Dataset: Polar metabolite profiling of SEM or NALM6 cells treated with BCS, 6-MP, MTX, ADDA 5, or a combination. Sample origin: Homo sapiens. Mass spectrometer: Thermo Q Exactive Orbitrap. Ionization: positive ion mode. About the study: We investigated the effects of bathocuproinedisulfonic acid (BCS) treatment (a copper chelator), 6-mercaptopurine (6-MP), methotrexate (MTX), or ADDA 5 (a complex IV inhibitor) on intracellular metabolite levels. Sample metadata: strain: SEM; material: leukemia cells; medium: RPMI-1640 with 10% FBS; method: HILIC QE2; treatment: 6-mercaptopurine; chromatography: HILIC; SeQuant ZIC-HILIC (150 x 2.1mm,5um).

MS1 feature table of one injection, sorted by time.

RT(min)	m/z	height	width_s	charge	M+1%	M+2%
18.75	729.792	8.8e5	22	-	-	-
18.75	954.684	8.5e5	20	-	-	-
18.75	667.792	8.0e5	20	-	-	-
18.75	866.759	7.2e5	19	-	-	-
18.75	274.922	7.2e5	28	-	-	-
18.75	848.719	6.6e5	23	-	-	-
18.75	477.846	5.6e5	17	-	-	-
18.75	438.832	5.0e5	26	-	-	-
18.75	939.748	4.9e5	28	-	-	-
18.75	837.720	4.9e5	19	-	-	-
18.75	773.754	4.4e5	16	-	-	-
18.75	824.764	4.4e5	20	-	-	-
18.75	721.777	4.4e5	14	-	-	-
18.75	526.831	4.0e5	23	-	-	-
18.75	793.764	3.9e5	20	-	-	-
18.75	677.311	3.8e5	10	-	-	-
18.75	835.755	3.5e5	22	-	-	-
18.75	73.196	3.4e5	20	-	-	-
18.75	213.146	3.4e5	23	-	-	-
18.75	801.813	3.2e5	22	-	-	-
18.75	700.767	3.0e5	22	-	-	-
18.75	559.855	2.9e5	19	-	-	-
18.75	70.754	2.8e5	16	-	-	-
18.75	320.904	2.7e5	19	-	-	-
18.75	226.905	2.6e5	17	-	-	-
18.75	907.276	2.2e5	20	-	-	-
18.75	846.744	2.1e5	14	-	-	-
18.75	77.641	1.7e5	13	-	-	-
18.78	561.828	1.1e6	22	-	-	-
18.78	612.837	9.4e5	20	-	-	-
18.78	694.846	9.1e5	26	-	-	-
18.78	813.774	8.8e5	14	-	-	-
18.78	554.814	8.5e5	17	-	-	-
18.78	435.855	7.2e5	22	-	-	-
18.78	539.847	7.2e5	22	-	-	-
18.78	910.723	5.8e5	16	-	-	-
18.78	84.963	5.5e5	9	-	-	-
18.78	740.782	4.2e5	28	-	-	-
18.78	753.744	3.6e5	9	-	-	-
18.78	946.791	3.5e5	16	-	-	-
